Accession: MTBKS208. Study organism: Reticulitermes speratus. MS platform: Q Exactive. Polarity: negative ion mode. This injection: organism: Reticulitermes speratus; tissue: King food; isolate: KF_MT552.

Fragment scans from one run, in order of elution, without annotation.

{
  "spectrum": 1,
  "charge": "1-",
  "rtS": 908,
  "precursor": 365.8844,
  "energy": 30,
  "mass": [54.922, 99.924, 102.948, 103.919, 115.919, 116.927, 118.942, 144.921, 146.937, 146.960, 160.990, 162.933, 173.925, 174.878, 174.955, 186.841, 190.928, 193.860, 218.867, 230.869, 235.926, 274.859],
  "rel_int": [11.4, 100.0, 18.1, 73.8, 49.6, 20.1, 41.1, 14.8, 51.8, 27.5, 12.8, 18.9, 12.1, 24.4, 72.7, 11.0, 13.1, 19.3, 26.4, 21.1, 38.3, 32.6]
}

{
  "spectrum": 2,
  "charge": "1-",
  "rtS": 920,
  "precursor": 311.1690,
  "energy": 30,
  "mass": [108.843, 136.908, 158.977, 174.956, 183.011, 208.074, 296.316, 311.169],
  "rel_int": [4.1, 5.7, 4.8, 7.3, 8.3, 3.8, 3.9, 100.0]
}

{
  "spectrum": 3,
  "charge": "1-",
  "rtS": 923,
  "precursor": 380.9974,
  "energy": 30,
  "mass": [143.156, 146.960, 161.180, 180.988, 225.002, 301.837],
  "rel_int": [72.1, 100.0, 71.3, 89.2, 77.3, 84.9]
}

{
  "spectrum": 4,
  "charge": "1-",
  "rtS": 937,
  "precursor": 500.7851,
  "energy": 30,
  "mass": [51.639, 81.624, 91.577, 159.121, 221.838, 331.447],
  "rel_int": [19.9, 21.1, 100.0, 25.1, 24.9, 27.3]
}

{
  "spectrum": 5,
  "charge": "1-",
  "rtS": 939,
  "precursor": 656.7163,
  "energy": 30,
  "mass": [52.984, 58.965, 59.743, 59.869, 69.110, 81.426, 82.297, 91.577, 130.275, 202.638, 226.529, 266.569, 387.872],
  "rel_int": [22.6, 28.1, 26.1, 28.0, 29.4, 31.0, 29.0, 100.0, 31.0, 38.2, 32.3, 30.1, 33.0]
}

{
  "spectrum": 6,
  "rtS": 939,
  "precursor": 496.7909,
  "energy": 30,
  "mass": [61.987, 75.064, 79.918, 109.948, 113.957, 183.133, 263.193, 287.681, 423.275],
  "rel_int": [100.0, 62.4, 50.9, 59.0, 56.0, 65.1, 61.4, 58.1, 66.6]
}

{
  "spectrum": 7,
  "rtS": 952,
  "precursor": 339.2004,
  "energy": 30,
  "mass": [68.983, 102.947, 115.919, 131.836, 146.937, 183.011, 190.927, 212.842, 339.200],
  "rel_int": [5.3, 13.1, 5.9, 5.6, 17.0, 8.9, 6.9, 7.1, 100.0]
}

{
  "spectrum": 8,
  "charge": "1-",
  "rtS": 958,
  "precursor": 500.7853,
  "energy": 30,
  "mass": [112.922, 119.952, 250.867, 311.284, 361.917, 408.453, 450.008],
  "rel_int": [77.0, 86.1, 70.2, 93.5, 84.8, 100.0, 89.6]
}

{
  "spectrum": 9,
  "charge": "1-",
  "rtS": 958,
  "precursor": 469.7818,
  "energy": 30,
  "mass": [52.167, 54.451, 63.651, 91.571, 91.577, 105.018, 148.443, 311.089],
  "rel_int": [24.7, 26.5, 26.9, 53.2, 100.0, 28.8, 28.1, 34.7]
}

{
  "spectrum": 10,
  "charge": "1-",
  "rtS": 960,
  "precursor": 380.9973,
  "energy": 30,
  "mass": [53.963, 130.991, 146.959, 271.911, 277.707, 288.311, 289.303, 301.209, 336.772, 341.000],
  "rel_int": [58.7, 82.2, 100.0, 75.0, 84.2, 82.0, 76.1, 84.4, 84.5, 86.5]
}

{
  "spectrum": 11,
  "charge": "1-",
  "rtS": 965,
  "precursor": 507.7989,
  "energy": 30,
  "mass": [63.501, 64.093, 91.575, 131.361, 166.442, 288.382, 362.295, 387.923],
  "rel_int": [19.2, 22.2, 100.0, 23.6, 21.9, 23.4, 24.7, 25.5]
}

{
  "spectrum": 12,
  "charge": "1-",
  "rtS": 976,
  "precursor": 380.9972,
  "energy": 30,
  "mass": [64.538, 81.554, 83.356, 91.574, 91.579, 129.377, 146.938, 174.955, 182.674, 257.508, 301.550, 301.584, 365.119],
  "rel_int": [47.1, 61.4, 55.7, 100.0, 69.2, 54.4, 64.5, 92.4, 61.6, 59.3, 67.9, 65.7, 69.1]
}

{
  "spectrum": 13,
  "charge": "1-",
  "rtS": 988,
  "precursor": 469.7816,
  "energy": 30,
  "mass": [57.636, 59.047, 62.483, 79.334, 81.685, 86.686, 91.572, 91.578, 115.534, 161.685, 205.600, 334.237],
  "rel_int": [35.9, 41.0, 38.1, 42.6, 35.9, 43.6, 100.0, 78.3, 39.1, 44.7, 45.1, 43.8]
}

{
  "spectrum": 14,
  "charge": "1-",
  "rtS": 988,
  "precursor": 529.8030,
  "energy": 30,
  "mass": [76.956, 86.763, 91.574, 120.886, 146.937, 276.680],
  "rel_int": [22.6, 22.9, 100.0, 27.5, 28.5, 26.6]
}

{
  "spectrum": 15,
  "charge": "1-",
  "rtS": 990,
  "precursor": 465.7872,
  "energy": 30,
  "mass": [51.009, 117.115, 173.812, 309.862],
  "rel_int": [76.5, 95.4, 99.1, 100.0]
}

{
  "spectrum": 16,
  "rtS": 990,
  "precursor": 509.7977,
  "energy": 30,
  "mass": [55.764, 56.473, 59.852, 74.165, 82.511, 91.573, 91.579, 105.329, 108.902, 129.438, 152.780],
  "rel_int": [23.4, 25.3, 30.3, 30.8, 33.0, 100.0, 70.4, 29.7, 27.9, 28.8, 29.7]
}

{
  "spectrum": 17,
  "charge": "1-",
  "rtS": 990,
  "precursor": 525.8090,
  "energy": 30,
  "mass": [57.845, 70.636, 82.342, 91.572, 91.577, 138.273, 146.937, 263.563, 406.732],
  "rel_int": [39.2, 48.9, 60.2, 99.7, 100.0, 50.9, 94.7, 62.3, 63.4]
}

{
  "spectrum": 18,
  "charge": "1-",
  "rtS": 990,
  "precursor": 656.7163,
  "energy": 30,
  "mass": [50.939, 224.000, 300.105, 336.313, 609.711],
  "rel_int": [66.7, 95.2, 92.5, 100.0, 98.8]
}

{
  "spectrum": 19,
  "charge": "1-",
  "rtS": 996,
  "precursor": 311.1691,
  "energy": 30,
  "mass": [88.920, 92.927, 103.919, 128.148, 136.909, 158.977, 174.955, 183.011, 263.030, 311.169],
  "rel_int": [4.3, 4.0, 4.8, 4.4, 4.7, 5.3, 9.1, 6.0, 4.5, 100.0]
}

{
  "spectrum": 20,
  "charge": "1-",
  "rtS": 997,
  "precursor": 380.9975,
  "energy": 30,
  "mass": [80.561, 80.704, 91.572, 91.578, 103.919, 106.548, 114.193, 120.673, 126.420, 146.937, 158.591, 174.954, 214.380],
  "rel_int": [35.0, 44.9, 100.0, 96.8, 46.7, 45.9, 37.4, 41.9, 36.0, 50.2, 42.9, 76.8, 56.0]
}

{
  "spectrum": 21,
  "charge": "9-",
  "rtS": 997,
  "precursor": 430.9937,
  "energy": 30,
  "mass": [281.758, 382.222, 405.179, 1195.231, 1232.759, 1871.321, 2016.423, 2765.208, 3562.404],
  "rel_int": [53.2, 70.3, 62.9, 71.1, 75.5, 100.0, 91.2, 88.6, 91.7]
}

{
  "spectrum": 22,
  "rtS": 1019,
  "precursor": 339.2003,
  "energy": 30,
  "mass": [102.947, 103.919, 129.903, 146.937, 183.012, 224.158, 289.279, 318.195, 339.200],
  "rel_int": [6.6, 5.4, 5.1, 9.4, 7.5, 5.6, 5.7, 5.1, 100.0]
}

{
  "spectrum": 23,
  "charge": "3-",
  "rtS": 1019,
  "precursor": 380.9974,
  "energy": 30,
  "mass": [91.573, 91.578, 94.018, 95.250, 164.283, 174.955, 180.988, 230.985, 325.193, 380.992, 553.038, 785.524, 830.792],
  "rel_int": [95.6, 100.0, 51.0, 41.2, 52.3, 94.2, 59.4, 58.0, 56.3, 57.0, 56.0, 68.5, 53.9]
}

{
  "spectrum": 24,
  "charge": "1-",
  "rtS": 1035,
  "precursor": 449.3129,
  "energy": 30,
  "mass": [58.950, 60.965, 61.988, 65.098, 71.080, 84.006, 92.941, 96.006, 130.981, 204.841, 255.233],
  "rel_int": [65.5, 72.1, 62.7, 68.2, 68.6, 77.7, 73.5, 76.3, 98.9, 73.6, 100.0]
}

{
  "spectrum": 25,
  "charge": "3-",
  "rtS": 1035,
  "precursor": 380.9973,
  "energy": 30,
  "mass": [86.639, 87.419, 91.574, 117.620, 123.538, 174.955, 180.989, 230.986, 515.369, 589.201, 1082.517, 1113.634],
  "rel_int": [33.7, 30.8, 100.0, 34.4, 35.3, 52.9, 47.7, 49.1, 43.3, 40.6, 39.6, 38.3]
}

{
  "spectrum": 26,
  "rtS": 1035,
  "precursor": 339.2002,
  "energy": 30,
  "mass": [102.948, 146.937, 188.226, 194.915, 198.114, 339.200],
  "rel_int": [15.8, 20.8, 4.6, 5.7, 4.2, 100.0]
}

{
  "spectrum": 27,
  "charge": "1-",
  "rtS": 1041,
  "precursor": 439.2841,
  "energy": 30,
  "mass": [53.074, 83.086, 161.957, 377.665],
  "rel_int": [60.4, 68.8, 67.6, 100.0]
}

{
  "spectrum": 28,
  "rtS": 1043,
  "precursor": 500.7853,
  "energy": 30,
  "mass": [96.959, 104.964, 238.296, 329.321, 352.856, 411.358],
  "rel_int": [100.0, 46.0, 45.3, 51.3, 60.9, 49.5]
}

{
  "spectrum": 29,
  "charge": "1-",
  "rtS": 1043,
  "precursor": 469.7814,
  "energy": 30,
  "mass": [50.088, 50.531, 53.670, 55.253, 58.528, 70.345, 91.575, 156.740, 174.955, 246.171],
  "rel_int": [24.8, 27.7, 25.7, 23.0, 28.9, 25.9, 100.0, 32.2, 36.0, 29.0]
}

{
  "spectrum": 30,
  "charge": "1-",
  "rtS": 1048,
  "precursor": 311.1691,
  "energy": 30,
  "mass": [115.920, 139.172, 158.977, 174.955, 183.011, 199.214, 311.169],
  "rel_int": [6.8, 3.7, 4.6, 9.0, 5.1, 3.6, 100.0]
}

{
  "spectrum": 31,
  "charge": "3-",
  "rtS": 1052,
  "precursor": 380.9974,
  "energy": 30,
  "mass": [87.261, 91.573, 91.578, 174.955, 189.076, 222.838, 230.986, 298.292, 500.261, 792.723, 963.174, 1038.768],
  "rel_int": [40.0, 83.4, 100.0, 72.9, 55.7, 52.0, 62.8, 61.2, 61.5, 55.4, 54.2, 56.4]
}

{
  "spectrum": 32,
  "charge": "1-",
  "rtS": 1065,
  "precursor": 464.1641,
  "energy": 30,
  "mass": [103.919, 122.893, 180.935, 347.144, 348.147, 376.194, 391.133, 458.239, 464.165],
  "rel_int": [12.8, 18.7, 69.0, 100.0, 14.1, 9.8, 30.0, 12.1, 19.3]
}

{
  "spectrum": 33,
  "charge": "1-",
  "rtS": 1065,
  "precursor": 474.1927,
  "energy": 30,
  "mass": [87.924, 103.919, 104.927, 105.935, 123.945, 144.958, 146.974, 175.940, 190.964, 191.966, 222.954, 255.233, 256.237, 313.184, 314.187, 343.157, 355.195, 357.174, 358.177, 401.164, 402.167, 474.193],
  "rel_int": [7.2, 34.7, 21.0, 5.7, 7.0, 5.3, 33.4, 4.3, 100.0, 5.0, 18.3, 52.1, 7.6, 73.5, 11.9, 18.4, 8.0, 62.6, 10.7, 48.6, 10.5, 36.9]
}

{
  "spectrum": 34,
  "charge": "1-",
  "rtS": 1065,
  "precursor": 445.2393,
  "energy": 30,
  "mass": [76.071, 101.017, 115.125, 145.007, 188.998, 317.379, 415.225, 445.239],
  "rel_int": [4.0, 10.2, 5.1, 58.8, 92.6, 5.0, 5.1, 100.0]
}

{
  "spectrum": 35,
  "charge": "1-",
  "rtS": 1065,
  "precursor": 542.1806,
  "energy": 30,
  "mass": [103.919, 190.964, 222.953, 255.232, 313.184, 343.158, 357.173, 401.162, 430.296, 474.191, 474.549, 475.196, 533.231],
  "rel_int": [34.0, 100.0, 27.6, 25.3, 66.0, 24.9, 75.6, 45.3, 20.0, 94.3, 17.5, 21.6, 21.3]
}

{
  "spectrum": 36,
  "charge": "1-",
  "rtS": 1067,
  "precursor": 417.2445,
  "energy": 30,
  "mass": [60.006, 99.924, 102.947, 117.012, 161.002, 255.232, 417.245],
  "rel_int": [6.7, 13.1, 8.2, 54.8, 100.0, 9.2, 67.5]
}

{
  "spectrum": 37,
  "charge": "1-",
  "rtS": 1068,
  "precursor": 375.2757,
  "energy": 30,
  "mass": [73.027, 91.573, 91.578, 98.172, 176.629, 196.310],
  "rel_int": [47.9, 100.0, 96.4, 44.5, 46.4, 50.2]
}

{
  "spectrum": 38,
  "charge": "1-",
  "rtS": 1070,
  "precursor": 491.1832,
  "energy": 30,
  "mass": [61.987, 89.013, 90.918, 103.919, 192.931, 226.219, 401.284, 418.153],
  "rel_int": [67.5, 24.9, 29.5, 100.0, 27.2, 27.6, 30.2, 46.3]
}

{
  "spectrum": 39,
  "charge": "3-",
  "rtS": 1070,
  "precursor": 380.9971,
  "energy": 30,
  "mass": [89.160, 91.576, 109.399, 130.804, 130.991, 139.454, 143.301, 146.960, 149.286, 174.955, 180.988, 433.804, 596.393, 918.280],
  "rel_int": [24.7, 100.0, 26.7, 24.8, 31.3, 26.3, 28.7, 24.0, 28.2, 58.7, 30.0, 27.1, 30.2, 31.1]
}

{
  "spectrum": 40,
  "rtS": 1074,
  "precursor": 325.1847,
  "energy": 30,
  "mass": [108.922, 134.987, 146.960, 174.955, 208.222, 210.948, 228.958, 279.857, 325.185],
  "rel_int": [5.1, 5.8, 5.8, 10.2, 4.8, 9.5, 5.8, 17.0, 100.0]
}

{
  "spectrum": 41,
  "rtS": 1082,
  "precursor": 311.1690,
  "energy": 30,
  "mass": [103.919, 174.955, 183.011, 212.845, 311.169],
  "rel_int": [4.0, 5.5, 8.6, 4.3, 100.0]
}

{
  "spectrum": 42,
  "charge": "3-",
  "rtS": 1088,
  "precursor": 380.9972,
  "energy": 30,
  "mass": [80.271, 91.574, 112.927, 121.469, 130.991, 168.373, 174.955, 180.988, 556.118, 577.485],
  "rel_int": [28.5, 100.0, 27.4, 30.9, 44.9, 28.1, 67.9, 55.1, 40.6, 36.8]
}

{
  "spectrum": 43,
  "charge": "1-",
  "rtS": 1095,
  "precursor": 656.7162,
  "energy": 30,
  "mass": [97.858, 167.110, 358.280, 513.995, 538.921, 597.153],
  "rel_int": [76.3, 81.5, 100.0, 92.9, 98.7, 97.9]
}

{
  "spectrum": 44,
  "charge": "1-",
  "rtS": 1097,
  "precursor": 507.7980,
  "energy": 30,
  "mass": [51.008, 52.049, 111.875, 365.728, 414.013, 504.486],
  "rel_int": [65.3, 59.7, 77.6, 89.1, 80.0, 100.0]
}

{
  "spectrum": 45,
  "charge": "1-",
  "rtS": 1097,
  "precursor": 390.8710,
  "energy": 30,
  "mass": [59.012, 65.785, 88.813, 90.041, 91.577, 110.314, 131.333, 147.403, 156.468, 161.874],
  "rel_int": [19.9, 22.2, 28.6, 24.4, 100.0, 28.7, 25.5, 25.2, 29.5, 33.5]
}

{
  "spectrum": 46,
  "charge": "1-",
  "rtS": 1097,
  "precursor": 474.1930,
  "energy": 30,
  "mass": [103.919, 109.899, 123.945, 146.974, 180.989, 190.964, 230.986, 255.232, 256.238, 313.184, 314.187, 357.173, 398.826, 401.163, 430.994, 474.190],
  "rel_int": [52.1, 13.8, 15.7, 37.8, 31.7, 80.7, 19.9, 69.0, 16.4, 100.0, 29.4, 88.4, 15.3, 48.0, 17.7, 26.0]
}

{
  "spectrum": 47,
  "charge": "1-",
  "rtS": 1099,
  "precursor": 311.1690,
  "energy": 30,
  "mass": [90.112, 130.982, 174.955, 183.010, 252.146, 311.169],
  "rel_int": [3.6, 4.7, 4.8, 9.0, 3.7, 100.0]
}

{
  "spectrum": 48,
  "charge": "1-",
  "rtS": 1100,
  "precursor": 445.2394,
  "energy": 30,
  "mass": [101.017, 102.947, 131.983, 145.007, 175.046, 188.998, 189.185, 190.002, 415.228, 423.172, 445.239],
  "rel_int": [9.6, 5.9, 3.4, 71.1, 3.5, 100.0, 3.6, 7.3, 5.0, 4.1, 92.1]
}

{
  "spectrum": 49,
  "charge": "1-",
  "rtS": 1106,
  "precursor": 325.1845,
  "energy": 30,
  "mass": [77.884, 87.914, 111.023, 183.012, 197.099, 276.192, 325.184],
  "rel_int": [4.9, 5.9, 5.3, 6.8, 5.6, 5.5, 100.0]
}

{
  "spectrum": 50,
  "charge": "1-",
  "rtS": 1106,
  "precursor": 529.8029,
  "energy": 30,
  "mass": [51.426, 76.878, 89.320, 91.576, 110.885, 124.344],
  "rel_int": [15.6, 17.1, 21.2, 100.0, 18.8, 21.7]
}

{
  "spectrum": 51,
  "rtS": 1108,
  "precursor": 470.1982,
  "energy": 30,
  "mass": [61.915, 99.924, 115.919, 116.927, 131.826, 185.962, 193.860, 255.233, 371.152, 426.208],
  "rel_int": [9.2, 39.7, 20.4, 22.9, 9.1, 100.0, 9.7, 44.2, 12.2, 22.8]
}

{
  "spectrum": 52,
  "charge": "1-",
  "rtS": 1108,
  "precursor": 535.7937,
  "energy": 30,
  "mass": [50.776, 56.631, 68.579, 71.003, 91.576, 106.326, 142.215, 222.639, 473.929],
  "rel_int": [24.6, 24.2, 25.6, 27.4, 100.0, 28.5, 30.3, 24.5, 31.7]
}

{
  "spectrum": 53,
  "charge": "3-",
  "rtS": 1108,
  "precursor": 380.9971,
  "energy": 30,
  "mass": [85.231, 91.576, 120.378, 180.988, 230.985, 380.996, 646.280, 1094.371],
  "rel_int": [28.8, 100.0, 27.4, 65.0, 42.0, 45.4, 38.6, 33.8]
}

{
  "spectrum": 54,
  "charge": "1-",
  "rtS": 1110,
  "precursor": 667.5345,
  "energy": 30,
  "mass": [167.194, 248.231, 255.233, 256.237, 383.404, 385.341, 473.165, 667.533],
  "rel_int": [2.9, 2.8, 100.0, 14.1, 3.1, 3.1, 3.5, 11.0]
}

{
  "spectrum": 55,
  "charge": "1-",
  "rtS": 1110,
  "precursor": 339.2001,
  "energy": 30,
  "mass": [102.947, 146.937, 183.012, 339.200],
  "rel_int": [4.9, 20.1, 5.7, 100.0]
}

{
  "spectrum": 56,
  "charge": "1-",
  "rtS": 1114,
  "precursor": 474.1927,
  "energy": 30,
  "mass": [87.007, 87.924, 103.919, 104.927, 123.945, 136.861, 138.956, 146.974, 180.988, 190.963, 222.954, 230.987, 255.233, 256.235, 313.184, 314.188, 343.158, 357.173, 358.174, 401.164, 474.192],
  "rel_int": [10.4, 7.7, 36.7, 20.4, 14.3, 8.6, 9.1, 22.9, 9.8, 93.2, 8.6, 18.4, 74.1, 13.9, 100.0, 17.6, 18.1, 81.1, 11.4, 44.9, 31.2]
}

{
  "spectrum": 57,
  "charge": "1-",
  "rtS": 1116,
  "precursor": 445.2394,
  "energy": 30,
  "mass": [63.937, 64.094, 101.017, 145.007, 161.194, 188.998, 319.996, 415.232, 445.239],
  "rel_int": [5.1, 4.6, 9.5, 65.1, 6.4, 100.0, 5.4, 5.4, 91.0]
}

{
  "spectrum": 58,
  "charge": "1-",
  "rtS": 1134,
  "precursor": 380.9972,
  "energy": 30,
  "mass": [103.919, 209.948, 315.023, 315.071],
  "rel_int": [98.2, 94.6, 95.2, 100.0]
}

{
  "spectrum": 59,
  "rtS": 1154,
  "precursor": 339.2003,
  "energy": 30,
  "mass": [50.032, 50.904, 102.947, 121.089, 146.938, 269.985, 270.141, 311.957, 339.200],
  "rel_int": [4.2, 3.7, 9.0, 5.5, 9.3, 6.2, 5.3, 5.4, 100.0]
}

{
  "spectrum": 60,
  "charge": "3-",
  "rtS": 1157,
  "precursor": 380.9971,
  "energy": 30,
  "mass": [85.497, 91.575, 105.356, 146.959, 157.259, 174.956, 175.958, 180.989, 190.927, 238.739, 352.332, 407.174, 930.288, 1039.295],
  "rel_int": [25.2, 100.0, 24.4, 34.6, 31.3, 41.0, 30.5, 42.4, 25.2, 30.9, 29.3, 27.4, 40.3, 35.1]
}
